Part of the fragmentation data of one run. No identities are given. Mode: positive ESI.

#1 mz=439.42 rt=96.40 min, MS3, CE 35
Product m/z | RA
:--- | :---
126.9784 | 2
136.8568 | 17
137.9028 | 3
154.3080 | 7
154.9136 | 77
165.4182 | 4
183.1807 | 8
193.0855 | 4
207.5538 | 2
210.9983 | 100
213.2317 | 4
238.7336 | 15
239.3501 | 19

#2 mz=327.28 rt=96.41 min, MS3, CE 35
Product m/z | RA
:--- | :---
94.9474 | 10
96.9045 | 1
98.8225 | 22
154.4456 | 7
155.0466 | 100
183.0915 | 9

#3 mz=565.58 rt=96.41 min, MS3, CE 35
Product m/z | RA
:--- | :---
179.2209 | 78
211.0349 | 20
238.9222 | 15
245.0577 | 70
253.3235 | 23
263.3575 | 100
281.2119 | 96
299.5730 | 45
379.7051 | 40

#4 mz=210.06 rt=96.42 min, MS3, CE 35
Product m/z | RA
:--- | :---
81.0245 | 3
81.9304 | 2
95.0401 | 2
95.9182 | 2
96.9796 | 1
97.9857 | 2
107.0714 | 2
109.1537 | 2
109.8958 | 1
111.0692 | 4
111.9607 | 1
122.1346 | 1
124.8657 | 2
126.1204 | 1
135.1042 | 4
135.9698 | 8
136.9130 | 2
142.2693 | 2
150.1550 | 3
152.1622 | 2
152.9983 | 1
182.0514 | 1
192.2070 | 100

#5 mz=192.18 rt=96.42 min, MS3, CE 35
Product m/z | RA
:--- | :---
96.0873 | 11
108.2077 | 28
120.9506 | 36
122.0946 | 100
124.2801 | 24
135.1280 | 10
135.9653 | 55
148.6667 | 10
150.0844 | 81
164.1174 | 36

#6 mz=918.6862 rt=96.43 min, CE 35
Product m/z | RA
:--- | :---
443.1391 | 18
452.0408 | 8
491.5512 | 23
503.3159 | 18
528.2223 | 6
545.5797 | 9
551.4896 | 5
553.6551 | 16
554.4053 | 14
576.5559 | 22
577.4911 | 44
606.5636 | 55
623.4612 | 22
635.2863 | 23
641.3691 | 10
675.3683 | 21
677.5541 | 17
690.5430 | 12
702.1794 | 8
717.4840 | 22
734.3523 | 20
739.8373 | 15
756.3003 | 16
764.6783 | 19
779.5944 | 21
782.8770 | 13
800.9623 | 23
817.4763 | 30
818.6573 | 41
819.7773 | 70
835.5616 | 21
900.4727 | 66
901.2485 | 34
901.8959 | 100

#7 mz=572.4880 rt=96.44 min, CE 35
Product m/z | RA
:--- | :---
299.2764 | 18
300.2560 | 2
327.2461 | 58
328.3477 | 8
355.3247 | 10
383.3313 | 32
384.4734 | 6
411.4071 | 14
439.3894 | 100
440.4206 | 20
467.5114 | 2
468.5695 | 1

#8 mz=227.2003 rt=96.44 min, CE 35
Product m/z | RA
:--- | :---
129.0135 | 1
140.0911 | 1
142.8904 | 3
144.1324 | 2
156.1644 | 1
158.1952 | 3
172.1618 | 3
192.2260 | 22
210.0950 | 100

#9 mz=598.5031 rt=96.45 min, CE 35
Product m/z | RA
:--- | :---
299.3079 | 60
325.8504 | 1
327.4052 | 24
353.3174 | 8
355.3552 | 21
381.2234 | 19
383.3531 | 9
409.4175 | 21
411.4324 | 12
437.4689 | 62
457.4322 | 3
463.4229 | 2
465.5290 | 100
481.3993 | 1
567.2249 | 3
581.3326 | 26

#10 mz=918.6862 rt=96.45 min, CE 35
Product m/z | RA
:--- | :---
371.3333 | 16
376.3937 | 16
511.9031 | 13
529.3085 | 10
547.4911 | 5
577.6078 | 17
579.4904 | 13
595.4243 | 5
598.7231 | 7
607.9641 | 22
629.6894 | 9
652.1710 | 9
653.8898 | 7
658.3428 | 7
665.9790 | 8
669.5706 | 13
692.2338 | 4
712.6929 | 9
790.1568 | 20
823.5869 | 19
830.2479 | 14
835.3416 | 5
846.5836 | 29
847.8428 | 9
863.0035 | 14
874.3172 | 21
901.7408 | 100
902.7248 | 84

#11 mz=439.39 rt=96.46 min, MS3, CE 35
Product m/z | RA
:--- | :---
124.8601 | 3
126.7443 | 6
137.1172 | 21
150.9496 | 2
154.9225 | 100
156.3423 | 3
165.1327 | 5
173.1664 | 2
183.0781 | 8
192.9709 | 5
211.0602 | 69
221.5386 | 2
239.2414 | 12

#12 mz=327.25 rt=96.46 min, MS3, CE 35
Product m/z | RA
:--- | :---
95.0714 | 4
98.9084 | 26
136.9775 | 9
155.0215 | 100
211.2918 | 1

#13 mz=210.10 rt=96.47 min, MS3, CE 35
Product m/z | RA
:--- | :---
81.0361 | 3
81.9065 | 2
83.8961 | 2
95.0778 | 2
109.0280 | 2
110.0900 | 2
111.3366 | 1
122.1003 | 1
124.0793 | 2
134.9772 | 1
136.0567 | 4
136.9281 | 3
148.8406 | 2
150.0494 | 7
152.0652 | 1
153.9868 | 2
168.0196 | 2
182.2521 | 2
192.1666 | 100

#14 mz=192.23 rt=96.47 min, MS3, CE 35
Product m/z | RA
:--- | :---
78.7454 | 32
95.0144 | 100
104.0755 | 13
110.0305 | 73
122.1416 | 44
124.0739 | 13
135.1993 | 83
136.0607 | 95
149.2121 | 69
150.0080 | 95

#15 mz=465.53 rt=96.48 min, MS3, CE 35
Product m/z | RA
:--- | :---
148.8369 | 10
154.9481 | 9
163.3489 | 3
173.1982 | 6
179.3651 | 4
183.1679 | 6
187.3582 | 2
191.1457 | 4
201.2276 | 15
209.2117 | 7
219.2693 | 14
229.0306 | 4
237.1794 | 15
265.2516 | 100
303.5952 | 3
391.0643 | 12
391.6930 | 6

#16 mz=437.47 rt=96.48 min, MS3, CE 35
Product m/z | RA
:--- | :---
135.0430 | 8
149.1834 | 23
155.0502 | 10
163.2775 | 15
165.1459 | 16
173.1855 | 45
191.3730 | 9
211.0925 | 20
219.0961 | 8
229.2556 | 14
237.2139 | 58
247.4024 | 16
265.2357 | 100
285.2209 | 7
339.3299 | 26
363.5775 | 25

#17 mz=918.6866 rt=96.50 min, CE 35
Product m/z | RA
:--- | :---
272.7419 | 2
288.0438 | 2
331.4009 | 3
410.4816 | 5
419.2113 | 4
479.2676 | 1
515.2169 | 3
519.6166 | 3
535.1996 | 1
551.8849 | 5
552.7035 | 5
558.7117 | 14
568.8541 | 2
576.5142 | 38
590.5495 | 5
594.2773 | 8
595.8211 | 1
611.1296 | 3
639.7155 | 1
644.7391 | 2
651.6978 | 3
730.7443 | 4
769.7128 | 1
773.9106 | 2
808.6151 | 5
815.8714 | 7
816.8137 | 10
817.7751 | 19
818.6465 | 7
823.9583 | 1
847.8860 | 2
860.7991 | 2
864.8846 | 6
872.8677 | 7
873.6069 | 2
900.6432 | 100

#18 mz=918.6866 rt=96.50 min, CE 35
Product m/z | RA
:--- | :---
377.6930 | 7
386.3863 | 4
485.1667 | 3
523.4990 | 2
558.6702 | 6
567.3024 | 2
569.9488 | 5
576.5389 | 40
577.7255 | 24
578.7039 | 2
583.5257 | 5
594.3181 | 8
595.3817 | 5
606.8058 | 6
639.9297 | 2
644.7557 | 2
684.2260 | 6
739.5791 | 2
749.9035 | 3
756.9893 | 6
773.5312 | 2
803.7253 | 3
805.7437 | 5
818.7291 | 6
819.5812 | 8
822.0495 | 3
830.5923 | 2
845.2000 | 2
871.5287 | 6
872.6301 | 2
886.3500 | 2
900.6874 | 100
901.5587 | 36
902.2214 | 6
902.8762 | 5
918.6779 | 16

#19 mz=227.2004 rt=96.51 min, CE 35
Product m/z | RA
:--- | :---
128.9647 | 1
130.1293 | 1
144.0988 | 4
154.0271 | 1
156.9004 | 1
158.0687 | 3
171.7959 | 4
192.2055 | 23
210.1530 | 100

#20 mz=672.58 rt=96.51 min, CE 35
Product m/z | RA
:--- | :---
291.1506 | 4
325.2239 | 2
355.3328 | 7
356.2758 | 11
369.2644 | 3
373.3519 | 9
384.3292 | 11
389.4362 | 4
397.3903 | 8
398.1723 | 12
398.8772 | 9
425.1907 | 7
426.3792 | 12
437.5174 | 12
453.6901 | 2
454.4285 | 9
471.5724 | 5
483.5194 | 2
497.8177 | 3
505.3829 | 4
510.6154 | 4
538.5865 | 10
539.4935 | 26
551.1768 | 11
565.6615 | 4
566.6322 | 40
567.5530 | 24
585.5500 | 16
594.2311 | 10
611.2370 | 3
623.4657 | 2
626.2908 | 3
637.6356 | 4
653.6140 | 35
654.5164 | 68
655.2680 | 100

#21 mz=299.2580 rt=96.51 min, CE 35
Product m/z | RA
:--- | :---
98.8925 | 1
126.8795 | 1
183.0657 | 2
263.2170 | 2
281.1686 | 100

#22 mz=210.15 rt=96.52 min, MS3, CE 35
Product m/z | RA
:--- | :---
69.8807 | 2
80.0041 | 2
81.9350 | 1
96.0398 | 5
96.8271 | 5
106.9806 | 1
109.9284 | 1
122.0033 | 4
135.0776 | 2
135.9928 | 4
136.9673 | 1
150.0269 | 4
163.1372 | 1
164.1824 | 4
182.0068 | 1
192.1150 | 100

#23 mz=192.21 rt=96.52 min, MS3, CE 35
Product m/z | RA
:--- | :---
98.0421 | 10
106.9041 | 9
108.8714 | 38
110.0980 | 40
122.0369 | 81
135.1209 | 51
149.1416 | 16
150.1625 | 100
162.8016 | 14
163.9399 | 8

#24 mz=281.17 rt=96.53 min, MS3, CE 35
Product m/z | RA
:--- | :---
81.1625 | 1
85.2037 | 2
98.8752 | 7
110.9824 | 1
120.9427 | 3
123.1631 | 4
124.9353 | 3
138.8867 | 2
143.0535 | 3
151.0040 | 2
153.1114 | 5
163.0476 | 13
169.0009 | 3
171.0812 | 3
174.7705 | 3
179.0058 | 5
183.0195 | 12
185.3505 | 4
186.9723 | 2
189.0623 | 3
193.3808 | 5
194.8048 | 7
196.7505 | 2
199.2540 | 3
211.3067 | 10
217.2441 | 5
221.0441 | 4
225.2136 | 2
235.1029 | 2
245.3353 | 35
249.1135 | 1
253.2838 | 2
263.2670 | 100

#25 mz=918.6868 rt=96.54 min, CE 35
Product m/z | RA
:--- | :---
480.1046 | 3
551.4918 | 8
559.2712 | 4
576.5630 | 62
577.6194 | 7
593.8577 | 16
595.9043 | 7
736.1491 | 8
738.6684 | 25
792.1559 | 10
802.5879 | 16
818.5919 | 8
819.3618 | 10
900.6775 | 100

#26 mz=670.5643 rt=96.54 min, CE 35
Product m/z | RA
:--- | :---
239.2384 | 4
267.3182 | 6
299.3604 | 5
311.7249 | 3
327.3577 | 3
343.1891 | 4
356.3661 | 7
383.2027 | 12
385.3573 | 6
397.3912 | 14
398.3842 | 21
399.3248 | 7
419.4520 | 15
425.7148 | 15
426.4720 | 23
441.5215 | 3
464.4449 | 3
492.5831 | 10
501.7433 | 6
507.0459 | 4
522.2000 | 3
537.7985 | 8
538.6904 | 23
539.4663 | 5
541.6392 | 4
551.2794 | 11
565.4857 | 20
566.5380 | 100
567.5984 | 54
569.6304 | 5
585.9402 | 4
626.2611 | 3
636.2744 | 4
653.6806 | 67
654.6072 | 87
655.3135 | 79

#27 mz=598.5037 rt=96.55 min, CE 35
Product m/z | RA
:--- | :---
299.1900 | 73
327.3265 | 23
353.3117 | 5
355.4020 | 19
372.3197 | 2
381.3843 | 20
383.3386 | 6
409.4272 | 22
410.2898 | 1
429.2653 | 1
436.9148 | 5
465.4974 | 100
485.3599 | 1
504.5730 | 1
510.4630 | 1
549.5079 | 2
562.4025 | 2
566.7291 | 2
579.6733 | 1
580.8943 | 4
581.6622 | 29

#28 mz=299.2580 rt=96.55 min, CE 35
Product m/z | RA
:--- | :---
127.0237 | 3
263.0728 | 2
281.1593 | 100

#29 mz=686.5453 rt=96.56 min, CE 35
Product m/z | RA
:--- | :---
259.2404 | 6
355.2763 | 100
356.2653 | 17
381.3162 | 23
383.3635 | 59
384.6630 | 4
397.2534 | 12
398.1982 | 12
399.3340 | 3
403.2824 | 5
404.2297 | 3
409.4279 | 48
411.4786 | 8
425.4814 | 12
426.4380 | 23
521.4888 | 23
522.0968 | 4
537.5344 | 5
538.5053 | 12
544.3104 | 4
548.9501 | 7
549.6422 | 91
554.3465 | 4
565.5137 | 12
566.5865 | 89
567.6069 | 17
597.6627 | 5
598.5251 | 3
618.7294 | 4
637.5422 | 50
653.9258 | 3
655.0795 | 15
660.5472 | 3
667.5817 | 5
668.6522 | 10
669.3604 | 7

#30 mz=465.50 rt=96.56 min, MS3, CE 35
Product m/z | RA
:--- | :---
135.2467 | 22
138.7964 | 28
149.1222 | 8
163.2389 | 29
165.2423 | 16
191.2299 | 9
201.4080 | 36
209.3518 | 5
219.2243 | 26
229.1511 | 14
237.0145 | 39
265.3827 | 100
293.2562 | 16
321.1203 | 15
391.3739 | 10
417.5544 | 8

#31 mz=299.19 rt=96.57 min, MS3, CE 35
Product m/z | RA
:--- | :---
71.1557 | 10
98.7281 | 16
126.8880 | 100
145.0244 | 4

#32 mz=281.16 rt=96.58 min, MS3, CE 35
Product m/z | RA
:--- | :---
80.9858 | 2
96.7610 | 2
98.9093 | 1
110.8762 | 2
124.8475 | 2
128.8777 | 2
132.9603 | 1
134.9146 | 1
137.1719 | 5
149.0512 | 2
152.8521 | 2
165.1272 | 4
167.1581 | 2
170.9744 | 3
175.1735 | 1
179.0782 | 5
181.1748 | 3
183.1164 | 4
184.9373 | 4
193.1256 | 5
197.2310 | 4
199.2601 | 2
211.1011 | 2
225.2117 | 4
245.3151 | 7
251.3895 | 1
253.3591 | 2
263.2187 | 100

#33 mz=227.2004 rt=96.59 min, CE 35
Product m/z | RA
:--- | :---
125.0647 | 1
129.0009 | 1
143.0378 | 5
157.0523 | 4
171.0747 | 5
185.1349 | 2
191.1270 | 24
209.1026 | 100

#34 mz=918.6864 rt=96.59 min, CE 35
Product m/z | RA
:--- | :---
336.1094 | 2
436.3638 | 7
506.4832 | 2
507.1365 | 4
523.5969 | 3
535.5188 | 2
546.8372 | 10
552.6891 | 3
558.6473 | 21
567.4647 | 8
568.4506 | 6
576.5152 | 80
577.2650 | 2
577.9417 | 11
594.2333 | 37
607.2151 | 8
611.3572 | 4
612.4645 | 5
638.0381 | 3
647.7437 | 3
657.6804 | 2
680.0657 | 3
684.7549 | 7
710.7501 | 3
738.6198 | 13
756.6385 | 5
777.7512 | 2
787.2181 | 3
795.6377 | 6
805.7381 | 4
810.5002 | 3
817.2589 | 33
818.6607 | 42
819.7560 | 16
900.3862 | 100
900.9934 | 49

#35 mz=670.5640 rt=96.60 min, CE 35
Product m/z | RA
:--- | :---
269.1456 | 5
336.7082 | 7
355.3895 | 19
356.4184 | 15
357.2248 | 8
383.7454 | 36
397.3852 | 14
398.3608 | 33
402.1798 | 5
420.4840 | 7
425.7808 | 31
452.5110 | 4
455.4659 | 4
462.9978 | 11
468.9792 | 6
496.0800 | 7
505.3316 | 4
535.5752 | 4
537.4587 | 11
538.5813 | 30
539.7585 | 9
551.3467 | 11
552.7053 | 7
553.8865 | 5
565.5500 | 28
566.6209 | 100
567.5361 | 48
579.9648 | 8
585.5681 | 7
598.5808 | 6
623.5820 | 9
636.3997 | 12
640.8223 | 6
653.8151 | 55
654.7059 | 90
655.3687 | 87

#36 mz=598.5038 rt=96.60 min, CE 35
Product m/z | RA
:--- | :---
281.2491 | 2
299.1885 | 51
327.3477 | 18
337.1816 | 2
346.1773 | 3
353.3979 | 7
355.3721 | 16
381.4326 | 15
383.4733 | 6
388.9936 | 1
407.1038 | 2
409.4094 | 20
411.3854 | 7
415.4814 | 1
437.3963 | 67
449.3486 | 3
463.1581 | 1
465.4545 | 100
498.8365 | 1
567.3129 | 1
581.3834 | 37

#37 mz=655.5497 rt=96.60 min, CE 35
Product m/z | RA
:--- | :---
214.0145 | 13
224.8954 | 13
258.3044 | 9
264.8798 | 3
293.6959 | 9
355.4379 | 5
358.8865 | 7
385.1711 | 17
389.2137 | 12
391.1893 | 8
399.2166 | 14
407.3134 | 25
408.0906 | 6
418.8482 | 6
427.3215 | 34
444.3469 | 10
454.6520 | 22
468.2394 | 6
515.2220 | 16
521.2300 | 7
525.0258 | 10
551.4799 | 9
555.7796 | 10
577.5795 | 24
581.3333 | 25
585.5577 | 46
600.7487 | 9
609.3032 | 21
611.8625 | 7
621.0444 | 13
624.6622 | 18
635.4972 | 13
636.4610 | 46
637.3286 | 100
637.9656 | 8

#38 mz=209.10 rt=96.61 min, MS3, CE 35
Product m/z | RA
:--- | :---
69.0376 | 1
80.9782 | 1
84.8717 | 1
94.9749 | 3
109.0305 | 4
110.8656 | 3
121.0150 | 4
122.9994 | 3
135.0259 | 7
137.0426 | 3
139.0778 | 1
149.1165 | 4
151.0058 | 2
153.0392 | 2
163.0064 | 2
191.2014 | 100

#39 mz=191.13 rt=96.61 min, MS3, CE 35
Product m/z | RA
:--- | :---
66.8392 | 1
80.9012 | 5
82.9963 | 2
92.8281 | 4
95.0215 | 23
96.9291 | 3
106.9366 | 7
109.0457 | 29
121.0722 | 42
123.0836 | 7
135.1049 | 100
149.0140 | 51
163.0669 | 13

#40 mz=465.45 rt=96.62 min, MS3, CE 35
Product m/z | RA
:--- | :---
148.8596 | 22
154.7871 | 37
177.0628 | 31
237.3270 | 14
247.2029 | 25
265.2896 | 100
321.3203 | 22
391.5366 | 54

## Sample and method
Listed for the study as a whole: food metagenome, blank sample
Instrument: LTQ-FT (Thermo Fisher Scientific)
Sample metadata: organism: food metagenome; food: Cheese (Parmesan)
Project: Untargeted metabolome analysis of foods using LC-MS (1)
